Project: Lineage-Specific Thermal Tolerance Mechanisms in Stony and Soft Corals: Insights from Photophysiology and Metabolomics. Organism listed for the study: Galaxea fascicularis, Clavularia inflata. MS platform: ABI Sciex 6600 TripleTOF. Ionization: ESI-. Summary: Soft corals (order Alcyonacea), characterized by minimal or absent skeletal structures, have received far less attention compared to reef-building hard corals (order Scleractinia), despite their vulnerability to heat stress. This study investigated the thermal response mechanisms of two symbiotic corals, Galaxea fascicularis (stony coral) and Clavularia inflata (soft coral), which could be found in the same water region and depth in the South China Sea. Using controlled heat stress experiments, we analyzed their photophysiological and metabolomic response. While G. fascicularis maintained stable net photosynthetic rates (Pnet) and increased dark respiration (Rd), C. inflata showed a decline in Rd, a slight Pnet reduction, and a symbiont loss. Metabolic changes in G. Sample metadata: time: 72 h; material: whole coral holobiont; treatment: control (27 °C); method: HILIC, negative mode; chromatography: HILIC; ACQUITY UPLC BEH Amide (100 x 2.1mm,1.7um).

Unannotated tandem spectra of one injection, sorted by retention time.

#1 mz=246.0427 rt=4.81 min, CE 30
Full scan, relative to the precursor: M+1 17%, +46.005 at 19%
mz_values = [108.0446, 150.0529];
intensity_values = [28, 100];

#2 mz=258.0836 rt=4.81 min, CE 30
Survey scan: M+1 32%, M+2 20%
mz_values = [59.0155, 61.9898, 116.0683];
intensity_values = [24, 97, 100];

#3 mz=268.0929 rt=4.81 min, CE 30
mz_values = [61.9869, 81.0497, 121.0025, 136.0852];
intensity_values = [27, 31, 94, 100];

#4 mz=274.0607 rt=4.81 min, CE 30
mz_values = [71.0121];
intensity_values = [100];

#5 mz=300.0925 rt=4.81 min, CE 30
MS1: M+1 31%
mz_values = [185.0288, 196.0534];
intensity_values = [100, 39];

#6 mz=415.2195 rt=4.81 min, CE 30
mz_values = [165.1038, 169.0973, 171.0749, 341.1893, 371.1926];
intensity_values = [9, 13, 100, 13, 52];

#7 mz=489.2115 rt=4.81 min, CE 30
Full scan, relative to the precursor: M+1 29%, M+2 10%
mz_values = [128.0351, 145.0667, 172.1078, 184.0728, 187.0558, 205.0715, 343.1361, 388.1924, 445.2137, 489.2155];
intensity_values = [2, 3, 4, 1, 2, 2, 2, 2, 2, 100];

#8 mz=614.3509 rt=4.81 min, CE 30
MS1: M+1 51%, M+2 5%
mz_values = [257.1552, 570.3350, 584.2889];
intensity_values = [5, 100, 13];

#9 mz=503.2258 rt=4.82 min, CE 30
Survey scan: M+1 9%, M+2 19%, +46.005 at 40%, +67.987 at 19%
mz_values = [216.9991, 241.1144, 257.1551, 372.1690, 402.0724, 415.1804, 441.2485, 473.2559, 485.2487, 485.2719];
intensity_values = [38, 50, 67, 63, 39, 40, 14, 82, 100, 29];

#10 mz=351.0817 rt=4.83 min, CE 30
mz_values = [59.0130, 112.0396, 248.9706, 317.0941];
intensity_values = [19, 11, 22, 100];

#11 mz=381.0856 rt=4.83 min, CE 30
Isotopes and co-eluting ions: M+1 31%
mz_values = [83.0179, 116.0747, 142.9771, 172.9863, 201.0194, 201.0373, 207.0954, 217.0002, 260.9638, 291.0800];
intensity_values = [22, 35, 29, 32, 23, 46, 100, 36, 20, 56];

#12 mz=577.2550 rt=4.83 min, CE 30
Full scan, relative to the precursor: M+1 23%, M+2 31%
mz_values = [577.2567, 577.3090];
intensity_values = [100, 100];

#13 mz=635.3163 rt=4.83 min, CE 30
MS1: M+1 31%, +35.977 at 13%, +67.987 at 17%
mz_values = [439.2613, 591.2892, 605.2486, 635.3207];
intensity_values = [16, 19, 16, 100];

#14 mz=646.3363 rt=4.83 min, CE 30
mz_values = [572.2736, 572.3111, 602.2814, 616.2925];
intensity_values = [55, 37, 100, 51];

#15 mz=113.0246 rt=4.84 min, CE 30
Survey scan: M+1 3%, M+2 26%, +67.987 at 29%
mz_values = [79.9588, 95.9521];
intensity_values = [33, 100];

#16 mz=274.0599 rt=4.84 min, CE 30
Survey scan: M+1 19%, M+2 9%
mz_values = [116.0735, 212.0223];
intensity_values = [100, 8];

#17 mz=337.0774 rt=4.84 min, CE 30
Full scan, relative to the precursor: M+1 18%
mz_values = [59.0148, 156.9805, 174.0147, 174.9872, 175.0216, 258.9543, 337.0814];
intensity_values = [39, 19, 92, 10, 21, 100, 64];

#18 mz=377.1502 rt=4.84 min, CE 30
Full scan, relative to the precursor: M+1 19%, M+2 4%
mz_values = [46.9975, 122.0258, 125.0352, 144.0783];
intensity_values = [19, 61, 93, 100];

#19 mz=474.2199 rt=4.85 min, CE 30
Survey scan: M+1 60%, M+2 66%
mz_values = [152.0692, 285.1551, 356.9841, 430.1750, 430.1910, 474.2141];
intensity_values = [13, 52, 19, 63, 63, 100];

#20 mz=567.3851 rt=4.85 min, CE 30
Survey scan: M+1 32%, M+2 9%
mz_values = [242.1525, 567.3895];
intensity_values = [14, 100];

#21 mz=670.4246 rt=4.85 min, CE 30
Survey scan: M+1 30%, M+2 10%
mz_values = [342.2206, 626.4007, 670.4291];
intensity_values = [6, 48, 100];

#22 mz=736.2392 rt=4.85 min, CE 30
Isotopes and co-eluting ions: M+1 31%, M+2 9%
mz_values = [658.2691, 670.2828, 670.3936];
intensity_values = [87, 25, 100];

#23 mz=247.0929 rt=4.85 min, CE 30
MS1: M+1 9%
mz_values = [99.0575, 173.0564];
intensity_values = [100, 44];

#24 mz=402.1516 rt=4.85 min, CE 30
mz_values = [61.9901];
intensity_values = [100];

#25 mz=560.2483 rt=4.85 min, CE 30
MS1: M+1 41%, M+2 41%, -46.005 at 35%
mz_values = [516.2745, 560.2512];
intensity_values = [6, 100];

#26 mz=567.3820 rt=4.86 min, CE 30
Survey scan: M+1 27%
mz_values = [242.1502, 507.2345, 565.5582, 567.3835];
intensity_values = [4, 3, 5, 100];

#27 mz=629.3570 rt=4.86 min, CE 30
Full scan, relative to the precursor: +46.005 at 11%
mz_values = [567.3969, 611.3351, 611.3730];
intensity_values = [14, 100, 10];

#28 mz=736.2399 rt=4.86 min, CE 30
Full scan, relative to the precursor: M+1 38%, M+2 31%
mz_values = [626.2819, 658.2769, 692.2568, 736.2465];
intensity_values = [21, 16, 16, 100];

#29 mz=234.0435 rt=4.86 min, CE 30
mz_values = [94.0286];
intensity_values = [100];

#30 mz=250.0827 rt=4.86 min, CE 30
mz_values = [59.0139];
intensity_values = [100];
